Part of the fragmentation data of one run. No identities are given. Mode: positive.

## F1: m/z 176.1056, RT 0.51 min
(172.9525,82) (159.9690,17) (158.9627,5) (154.9420,24) (153.9559,29) (149.9848,43) (146.9612,66) (135.9455,26) (133.9916,9) (131.9743,67) (128.9508,90) (125.9629,15) (125.0040,10) (119.0493,100) (118.0878,13) (115.9796,18) (114.9729,12) (113.9639,16) (107.9519,12) (91.0549,24) (90.9491,11) (88.9690,17)

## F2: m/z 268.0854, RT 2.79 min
(264.0840,12) (263.0800,59) (246.0769,9) (245.0695,100) (228.0651,3) (227.0590,40) (209.0515,6) (189.0459,6) (171.0337,2) (105.0349,7) (99.0452,2) (89.0607,2)

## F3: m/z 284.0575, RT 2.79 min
(279.0553,5) (263.0829,3) (262.0450,16) (261.0417,100) (261.0163,4) (245.0737,11) (243.0348,8) (239.1521,11) (225.0234,6) (187.0074,7) (133.0869,3) (123.1187,2) (90.9484,2) (89.0601,15)

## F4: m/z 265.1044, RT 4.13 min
(261.3209,67) (237.1030,70) (220.9084,100) (219.0935,61) (93.9217,52)

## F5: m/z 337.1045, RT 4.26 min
(337.1043,100) (308.1066,3) (296.1552,4) (177.1014,3) (163.8612,2) (149.0730,11) (99.8619,2)

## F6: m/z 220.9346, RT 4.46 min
(178.1224,43) (177.0562,6) (175.1492,4) (175.0292,8) (174.9864,4) (163.0772,14) (163.0407,21) (153.9817,4) (149.0238,28) (135.0450,7) (119.0492,32) (106.0626,4) (105.0711,4) (104.9463,3) (91.0552,12) (90.9772,100)

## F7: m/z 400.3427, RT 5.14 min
(400.3423,72) (355.1955,9) (309.1867,8) (296.2988,3) (285.2620,15) (284.2583,53) (173.1387,11) (172.1331,100)

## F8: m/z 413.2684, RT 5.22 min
(413.2677,100) (372.1722,8) (301.1430,13) (160.8797,6) (142.9496,7) (119.0872,24) (115.0764,12) (94.1023,5) (80.9490,8)

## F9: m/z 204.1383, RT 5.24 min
(204.1416,100) (189.1170,4) (188.1101,1) (188.0935,1) (187.1498,1) (165.1147,1) (163.0290,1) (154.9917,1) (149.0234,12) (148.0890,4) (147.0824,1) (135.1183,1) (131.9743,9) (121.1030,1) (116.0539,1) (113.9640,17) (109.1023,1) (107.0620,4) (94.9440,1) (93.0711,1) (83.0866,1) (81.0711,1)

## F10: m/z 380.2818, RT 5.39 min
(355.0999,34) (341.2135,38) (339.1967,42) (307.2740,34) (296.2965,100) (289.2200,45) (261.1130,48) (200.9629,31) (145.0443,54) (129.0489,55) (109.1024,32) (105.0711,30) (102.0924,48) (81.0711,53)

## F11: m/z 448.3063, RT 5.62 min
(376.2197,20) (375.2166,71) (357.2069,5) (329.2108,12) (320.1574,17) (319.1538,62) (302.1474,4) (301.1433,23) (283.1331,9) (274.1560,4) (273.1481,19) (259.1358,3) (258.1971,3) (257.1896,18) (255.1415,3) (203.1445,4) (202.1306,17) (201.1274,100) (201.1011,4) (173.0970,4) (145.0878,4) (145.0648,32)

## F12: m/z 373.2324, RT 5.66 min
(373.2323,24) (329.2455,5) (328.2302,26) (327.2270,100) (90.9772,58)

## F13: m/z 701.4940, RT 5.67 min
(374.2355,23) (373.2323,100) (351.2503,4) (328.2303,18) (327.2268,91) (117.0911,2) (90.9772,45)

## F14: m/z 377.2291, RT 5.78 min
(355.1980,3) (337.1874,4) (179.0936,4) (157.1416,11) (156.1383,100) (151.0967,6) (100.0761,10) (89.0609,6) (85.1024,4)

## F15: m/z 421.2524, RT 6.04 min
(395.2351,3) (377.2278,9) (376.2214,14) (375.2178,53) (359.2088,15) (358.2113,30) (357.2086,100) (356.1992,3) (355.1936,26) (353.1822,7) (341.2018,3) (339.1967,16) (337.1833,22) (336.1786,8) (335.1673,26) (189.0056,12) (177.0071,3) (174.9926,11) (173.0124,4) (89.0608,4) (85.0772,3) (81.0713,3)

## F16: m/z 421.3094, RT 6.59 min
(421.3098,100) (366.2509,6) (365.2477,18) (357.2148,2) (335.1730,1) (310.1889,1) (309.1899,5) (89.0607,1)

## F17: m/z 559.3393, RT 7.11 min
(335.0895,14) (281.0288,4) (280.0298,12) (279.0271,100) (278.9995,5) (261.0204,5) (224.9633,4) (223.9710,5) (222.9646,76) (204.9542,9) (188.9785,2) (183.0864,4) (149.0980,5) (128.9244,7) (127.0227,6) (112.0879,2) (95.0505,6)

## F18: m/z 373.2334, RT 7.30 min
(328.2307,24) (327.2270,100) (327.1914,5) (124.8789,3) (112.0885,3) (90.9772,68) (77.9849,3)

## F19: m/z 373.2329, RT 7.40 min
(373.2374,27) (328.2304,34) (327.2271,100) (327.1929,5) (138.9704,3) (131.1610,3) (90.9771,64)

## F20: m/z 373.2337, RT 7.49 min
(373.2365,25) (344.0341,2) (328.2306,29) (327.2269,100) (255.1863,3) (223.0395,3) (209.2632,3) (171.9319,3) (157.7988,2) (111.1198,3) (101.9897,2) (90.9772,61) (80.9488,2) (79.8989,2) (77.9996,2)

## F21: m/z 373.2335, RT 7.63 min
(373.2372,24) (328.2331,29) (327.2268,100) (168.9879,3) (149.0841,3) (145.9006,3) (90.9772,73) (80.9493,3)

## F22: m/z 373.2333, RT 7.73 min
(373.2372,35) (328.9442,3) (328.2305,29) (327.2272,100) (309.7660,3) (306.0292,3) (296.9991,3) (158.9649,5) (125.0577,3) (90.9772,94) (80.9488,23)

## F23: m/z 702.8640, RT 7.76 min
(430.9135,5) (362.9262,19) (294.9387,7) (227.9549,4) (226.9514,100) (158.9641,52) (90.9772,42)

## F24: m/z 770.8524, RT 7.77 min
(430.9136,11) (362.9262,23) (294.9386,6) (227.9549,4) (226.9514,100) (158.9641,47) (90.9771,36)

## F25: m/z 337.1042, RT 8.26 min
(337.1038,100) (315.8908,23) (277.8471,5) (210.0904,4) (76.0715,4)

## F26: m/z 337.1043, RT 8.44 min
(337.1039,100) (315.8888,23) (219.7812,7) (216.1008,8) (185.0265,6) (91.8875,6)

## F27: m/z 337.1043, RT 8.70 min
(337.1044,100) (315.8867,12) (102.8650,4) (79.9793,3)

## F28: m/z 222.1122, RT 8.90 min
(222.1162,83) (200.9756,90) (184.0752,6) (182.9633,6) (178.1229,42) (177.9565,66) (174.9956,17) (165.0568,7) (163.0416,17) (159.9718,26) (159.9476,7) (156.9830,38) (155.9747,100) (153.9817,6) (141.9607,35) (137.9658,9) (135.0454,14) (132.9606,16) (119.0496,37) (113.9654,38) (91.0557,17) (89.0610,7)

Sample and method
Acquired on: Orbitrap (Q-Exactive)
Study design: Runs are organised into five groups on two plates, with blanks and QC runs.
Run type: blank
